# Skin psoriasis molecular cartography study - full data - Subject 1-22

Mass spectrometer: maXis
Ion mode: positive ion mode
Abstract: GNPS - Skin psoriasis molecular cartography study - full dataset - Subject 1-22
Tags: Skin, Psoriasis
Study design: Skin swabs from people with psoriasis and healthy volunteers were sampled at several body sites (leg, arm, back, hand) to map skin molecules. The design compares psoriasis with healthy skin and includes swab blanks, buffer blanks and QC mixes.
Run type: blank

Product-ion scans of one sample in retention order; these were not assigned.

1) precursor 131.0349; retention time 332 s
> 86.1011 0.17
> 99.0086 0.10
> 111.0475 0.08
> 113.0611 0.18
> 115.0059 0.11
> 131.0333 1.00

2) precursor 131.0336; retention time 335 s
> 111.9685 0.10
> 112.0740 0.03
> 113.9656 0.28
> 131.0326 1.00

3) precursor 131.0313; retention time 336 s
> 86.0949 0.19
> 97.0242 0.09
> 99.0043 0.15
> 102.0947 0.09
> 112.9891 0.20
> 131.0311 1.00

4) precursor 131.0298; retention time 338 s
> 97.0226 0.12
> 99.0028 0.09
> 102.0915 0.11
> 113.9665 0.10
> 131.0303 1.00

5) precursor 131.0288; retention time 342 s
> 84.0403 0.98
> 112.9820 1.00

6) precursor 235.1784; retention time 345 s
> 101.0642 0.14
> 167.1432 0.12
> 173.0775 0.15
> 177.0047 0.09
> 216.9854 0.17
> 217.1230 0.21
> 235.1761 1.00

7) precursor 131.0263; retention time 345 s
> 99.0053 0.07
> 112.9915 0.08
> 113.0623 0.17
> 113.9630 0.08
> 131.0302 1.00

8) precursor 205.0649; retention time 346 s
> 81.0348 0.10
> 99.0054 1.00
> 100.0311 0.02
> 105.0749 0.10
> 107.0831 0.16
> 147.0692 0.07
> 166.0918 0.05
> 175.0255 0.42
> 176.0173 0.13
> 186.0145 0.09
> 205.0688 0.64

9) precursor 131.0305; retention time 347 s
> 75.0314 0.13
> 86.0938 0.17
> 89.9656 0.14
> 113.9428 0.16
> 115.0060 0.06
> 131.0322 1.00

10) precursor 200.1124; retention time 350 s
> 75.0453 0.19
> 91.0386 1.00
> 112.9952 0.14
> 114.9705 0.12
> 159.9753 0.11
> 183.1327 0.18
> 195.9607 0.12

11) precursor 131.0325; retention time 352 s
> 85.0619 0.10
> 86.0918 0.08
> 113.9899 0.15
> 131.0307 1.00

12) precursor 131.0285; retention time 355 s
> 113.0573 0.07
> 113.9634 0.10
> 129.0505 0.19
> 131.0311 1.00

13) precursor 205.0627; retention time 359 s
> 81.0354 0.22
> 99.0058 0.80
> 115.0752 0.19
> 130.9816 0.19
> 146.9962 0.15
> 148.9928 0.23
> 149.0189 0.16
> 159.0995 0.23
> 163.9422 0.31
> 175.0204 1.00
> 176.0231 0.25
> 186.0719 0.12
> 186.9550 0.18
> 187.0968 0.14

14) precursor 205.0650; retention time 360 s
> 97.0253 0.05
> 98.9741 0.11
> 99.0054 1.00
> 121.0679 0.18
> 149.0227 0.15
> 151.1115 0.12
> 159.0706 0.13
> 175.0176 0.31
> 186.9528 0.09
> 193.9836 0.20
> 202.0362 0.11
> 203.0145 0.10
> 205.0689 0.50

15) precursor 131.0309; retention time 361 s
> 74.9524 0.07
> 87.0822 0.10
> 99.0054 0.17
> 102.0913 0.11
> 131.0317 1.00

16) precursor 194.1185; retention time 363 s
> 133.0874 0.06
> 135.0446 0.13
> 151.0966 0.03
> 151.1416 0.09
> 157.9655 0.06
> 167.0677 0.05
> 167.1463 0.08
> 178.0497 0.06
> 194.1192 1.00

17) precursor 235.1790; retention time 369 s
> 87.0994 0.08
> 128.0506 0.05
> 153.1250 0.06
> 158.9936 0.05
> 163.0338 0.06
> 167.1465 0.06
> 174.9436 0.08
> 194.9822 0.05
> 195.0113 0.04
> 210.9841 0.07
> 219.0473 0.02
> 223.0148 0.04
> 235.1778 1.00

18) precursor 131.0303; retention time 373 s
> 84.0809 0.15
> 86.0944 0.15
> 131.0315 1.00

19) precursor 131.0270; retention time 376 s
> 86.0971 0.37
> 102.0976 0.22
> 113.0555 0.13
> 113.1025 0.08
> 113.9589 0.18
> 131.0305 1.00

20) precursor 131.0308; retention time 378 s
> 75.0267 0.34
> 86.0974 0.74
> 115.0739 0.17
> 131.0294 1.00

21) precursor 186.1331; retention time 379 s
> 79.0193 0.13
> 95.0172 0.13
> 120.9796 0.12
> 121.0993 0.12
> 149.0083 0.15
> 162.0007 0.11
> 163.1138 1.00
> 164.1136 0.23
> 167.1078 0.16
> 167.1420 0.13
> 181.1266 0.30
> 186.1339 0.52

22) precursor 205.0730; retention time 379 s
> 99.0042 0.73
> 121.0374 0.17
> 129.0564 0.19
> 164.0006 0.16
> 175.0218 1.00
> 176.0252 0.23
> 187.1250 0.17
> 189.1147 0.11
> 196.8051 0.06
> 205.0702 0.40

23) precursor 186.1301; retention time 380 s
> 75.0235 0.11
> 83.0798 0.08
> 101.0756 0.30
> 121.1019 0.16
> 127.0960 0.19
> 149.1212 0.13
> 151.9849 0.05
> 158.0834 0.10
> 163.1158 0.91
> 164.1062 0.15
> 167.1020 0.13
> 169.0414 0.10
> 170.1581 0.16
> 181.1198 0.14
> 186.1283 1.00

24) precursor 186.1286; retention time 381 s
> 83.0852 0.17
> 97.0681 0.18
> 113.0621 0.12
> 127.0950 0.32
> 145.1101 0.29
> 146.0525 0.15
> 162.0972 0.11
> 163.1131 1.00
> 164.1176 0.08
> 165.1152 0.08
> 181.1232 0.34
> 186.1278 0.62

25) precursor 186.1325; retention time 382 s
> 85.1036 0.09
> 93.0352 0.08
> 117.0754 0.07
> 127.0925 0.06
> 127.9785 0.04
> 145.1072 0.12
> 163.1154 1.00
> 164.0254 0.07
> 164.1161 0.12
> 168.9166 0.06
> 169.0830 0.05
> 181.1260 0.24
> 186.1310 0.67

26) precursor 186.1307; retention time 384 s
> 85.0802 0.08
> 91.0594 0.11
> 100.0785 0.12
> 115.0109 0.06
> 115.0723 0.10
> 145.1022 0.17
> 147.0824 0.05
> 163.1142 1.00
> 164.1142 0.14
> 168.0887 0.10
> 168.1384 0.05
> 181.0158 0.02
> 181.1250 0.26
> 186.1269 0.49

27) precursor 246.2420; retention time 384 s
> 104.0488 0.12
> 107.0738 0.20
> 115.0778 0.12
> 124.0891 0.20
> 131.9281 0.09
> 137.1209 0.10
> 169.1939 0.10
> 195.0149 0.13
> 205.0853 0.12
> 228.2412 0.11
> 231.0963 0.09
> 246.2431 1.00

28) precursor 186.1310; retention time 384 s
> 113.9161 0.05
> 115.9660 0.10
> 135.0777 0.05
> 136.0797 0.15
> 163.1144 1.00
> 164.1069 0.16
> 181.1254 0.72
> 186.1302 0.43

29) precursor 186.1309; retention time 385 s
> 75.0275 0.08
> 77.0022 0.05
> 119.9786 0.09
> 121.0651 0.07
> 127.0925 0.07
> 145.1004 0.07
> 163.1161 1.00
> 164.1109 0.11
> 168.1093 0.08
> 172.0034 0.02
> 174.0695 0.12
> 181.1263 0.39
> 186.1297 0.95

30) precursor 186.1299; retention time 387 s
> 89.0424 0.05
> 101.0946 0.06
> 107.0492 0.06
> 109.0646 0.04
> 127.0938 0.09
> 145.1046 0.29
> 146.1056 0.05
> 161.9640 0.03
> 163.1150 1.00
> 164.1168 0.10
> 165.1189 0.05
> 167.1067 0.06
> 170.0612 0.06
> 179.9794 0.05
> 181.1259 0.28
> 182.1243 0.05
> 183.1230 0.03
> 186.1298 0.63

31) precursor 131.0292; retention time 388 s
> 86.0959 0.18
> 131.0321 1.00

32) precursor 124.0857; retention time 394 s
> 107.0682 0.38
> 124.0871 1.00

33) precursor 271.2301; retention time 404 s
> 97.0970 0.87
> 129.1562 0.25
> 143.1459 0.89
> 225.1369 0.85
> 239.1701 0.56
> 255.1590 0.51
> 255.1902 0.80
> 255.2216 1.00
> 256.2631 0.45

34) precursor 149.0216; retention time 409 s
> 121.0330 0.12
> 149.0247 1.00

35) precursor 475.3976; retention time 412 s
> 121.0122 0.03
> 122.9949 0.04
> 137.0150 0.06
> 153.0017 0.08
> 171.0108 0.08
> 179.0555 0.05
> 205.1041 0.04
> 207.1089 0.04
> 223.1299 0.04
> 239.1080 0.06
> 267.2312 0.05
> 292.2069 0.04
> 331.1107 0.04
> 392.3125 0.11
> 413.3670 0.04
> 473.3375 0.04
> 473.4830 0.04
> 475.3988 1.00

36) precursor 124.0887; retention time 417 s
> 123.0496 0.03
> 123.0946 0.10
> 124.0374 0.12
> 124.0876 1.00
> 124.1249 0.01

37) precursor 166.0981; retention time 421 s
> 124.0869 0.05
> 166.0973 1.00

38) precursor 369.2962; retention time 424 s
> 111.1182 0.15
> 117.0900 0.14
> 127.1146 0.12
> 150.1368 0.12
> 193.2027 0.12
> 221.0795 0.13
> 221.1508 0.11
> 275.2631 0.15
> 285.0006 0.10
> 299.2683 0.10
> 317.2902 0.14
> 333.2789 0.21
> 337.2104 0.12
> 351.2909 1.00
> 355.0662 0.20
> 367.1675 0.14
> 367.2570 0.13
> 369.2979 0.24

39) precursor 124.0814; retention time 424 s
> 105.1294 0.56
> 107.0568 1.00

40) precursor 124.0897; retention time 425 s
> 123.0916 0.12
> 124.0352 0.05
> 124.0605 0.02
> 124.0868 1.00

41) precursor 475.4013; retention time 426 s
> 85.1005 0.04
> 137.0040 0.05
> 153.0004 0.05
> 171.0119 0.25
> 175.1341 0.05
> 189.0740 0.03
> 198.1019 0.03
> 205.1118 0.03
> 213.1102 0.03
> 221.1039 0.07
> 223.1149 0.10
> 229.2377 0.04
> 239.1075 0.03
> 251.0535 0.04
> 307.1138 0.03
> 391.3042 0.04
> 441.3238 0.04
> 475.3979 1.00

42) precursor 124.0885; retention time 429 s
> 93.0593 0.02
> 107.0554 0.01
> 124.0869 1.00

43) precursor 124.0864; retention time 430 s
> 123.0917 0.13
> 123.8547 0.03
> 124.0358 0.05
> 124.0873 1.00

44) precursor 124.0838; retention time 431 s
> 123.0887 0.12
> 123.1137 0.03
> 124.0363 0.14
> 124.0867 1.00

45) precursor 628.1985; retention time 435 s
> 117.0867 0.10
> 167.0571 0.17
> 175.1286 0.22
> 223.0629 0.49
> 233.1742 0.20
> 285.0081 0.28
> 286.0137 0.10
> 297.0788 0.18
> 299.0620 0.36
> 300.0674 0.09
> 355.0743 0.60
> 356.0664 0.18
> 357.0822 0.12
> 371.1018 1.00
> 372.1065 0.42
> 373.0946 0.23
> 429.0873 0.17
> 445.1138 0.13

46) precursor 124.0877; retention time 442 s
> 123.0624 0.02
> 123.0900 0.10
> 124.0375 0.04
> 124.0867 1.00

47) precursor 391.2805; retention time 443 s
> 149.0238 1.00
> 167.0263 0.05
> 179.0680 0.19
> 184.8885 0.15
> 187.0894 0.22
> 237.0986 0.14
> 279.1536 0.18
> 297.3393 0.21
> 343.1800 0.18
> 348.0439 0.06
> 361.7058 0.11
> 389.2642 0.20

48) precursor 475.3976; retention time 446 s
> 97.0662 0.04
> 117.0897 0.03
> 121.0131 0.09
> 128.1544 0.03
> 153.0067 0.04
> 155.0211 0.04
> 171.0150 0.15
> 172.0150 0.03
> 173.0164 0.04
> 219.2067 0.03
> 223.1194 0.07
> 239.1125 0.09
> 307.1047 0.06
> 391.3138 0.10
> 419.2248 0.03
> 473.3765 0.05
> 473.4398 0.04
> 475.4006 1.00

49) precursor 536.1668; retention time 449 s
> 167.0609 0.15
> 168.0411 0.12
> 193.0136 0.12
> 251.0397 0.16
> 281.0501 0.31
> 299.0603 1.00
> 300.0601 0.40
> 301.0520 0.20
> 344.9807 0.14
> 415.0363 0.17
> 416.0317 0.12
> 475.3946 0.10
> 476.2841 0.12
> 503.1048 0.46
> 504.1052 0.10
> 519.1440 0.29
> 520.1399 0.21
> 536.1730 0.24

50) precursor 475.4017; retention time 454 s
> 123.0916 0.07
> 137.0106 0.08
> 139.0291 0.08
> 153.0030 0.13
> 155.0179 0.19
> 171.0127 0.39
> 183.1023 0.07
> 223.1135 0.12
> 239.1117 0.27
> 239.1398 0.10
> 251.0464 0.12
> 307.1050 0.14
> 363.1655 0.11
> 392.3152 0.24
> 393.3054 0.09
> 473.3654 0.06
> 473.4355 0.11
> 475.3973 1.00

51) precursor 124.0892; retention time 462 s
> 96.0526 0.01
> 107.0570 0.02
> 124.0864 1.00

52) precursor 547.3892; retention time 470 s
> 113.1325 0.08
> 165.0172 0.05
> 193.0106 0.47
> 194.0140 0.04
> 305.1358 1.00
> 306.1379 0.20
> 307.1394 0.02
> 323.1444 0.40
> 324.1503 0.06
> 435.2738 0.04

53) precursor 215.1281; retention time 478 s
> 161.1193 0.12
> 174.1174 0.11
> 198.1015 0.15
> 215.1268 1.00

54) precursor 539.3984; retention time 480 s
> 177.0942 0.09
> 197.1168 0.05
> 281.3026 0.05
> 282.2819 0.11
> 357.1879 0.02
> 371.2232 0.04
> 371.8463 0.03
> 373.2315 0.06
> 398.1739 0.02
> 451.2998 0.05
> 483.2562 0.04
> 497.3949 0.04
> 533.5615 0.04
> 537.2657 0.06
> 537.3835 0.09
> 537.4362 0.08
> 537.5374 0.06
> 539.4055 1.00

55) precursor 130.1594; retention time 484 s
> 130.0590 0.15
> 130.0836 0.11
> 130.1597 1.00
> 130.2590 0.02

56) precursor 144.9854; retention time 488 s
> 103.9538 0.24
> 104.0442 0.31
> 117.9927 0.02
> 121.9669 1.00
> 122.0575 0.03
> 122.9677 0.13

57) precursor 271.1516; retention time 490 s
> 188.8986 0.06
> 215.1140 0.09
> 219.2064 0.10
> 230.1414 0.10
> 231.1220 0.09
> 255.1892 0.07
> 269.1412 0.13
> 271.1521 1.00

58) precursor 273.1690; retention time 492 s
> 127.0669 0.07
> 147.0673 0.07
> 230.1452 0.15
> 237.1838 0.08
> 254.2509 0.07
> 258.1088 0.07
> 271.1443 0.05
> 273.1651 1.00

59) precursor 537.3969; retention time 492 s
> 117.0931 0.02
> 175.1385 0.03
> 183.0224 0.02
> 193.0789 0.02
> 235.0596 0.02
> 252.2356 0.03
> 259.0513 0.02
> 279.2806 0.02
> 280.2617 0.11
> 281.2672 0.03
> 282.2758 0.03
> 297.2971 0.02
> 357.2108 0.04
> 475.2555 0.02
> 501.4642 0.02
> 518.4111 0.02
> 535.5255 0.08
> 537.3929 1.00

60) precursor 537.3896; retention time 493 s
> 168.0384 0.03
> 175.0131 0.07
> 219.1219 0.03
> 251.2524 0.03
> 252.2298 0.08
> 279.2800 0.04
> 280.2609 0.15
> 281.2700 0.05
> 282.2736 0.03
> 297.2950 0.04
> 298.2945 0.03
> 329.2214 0.03
> 416.0547 0.03
> 489.8221 0.04
> 517.4306 0.02
> 522.5395 0.04
> 535.5166 0.09
> 537.3943 1.00
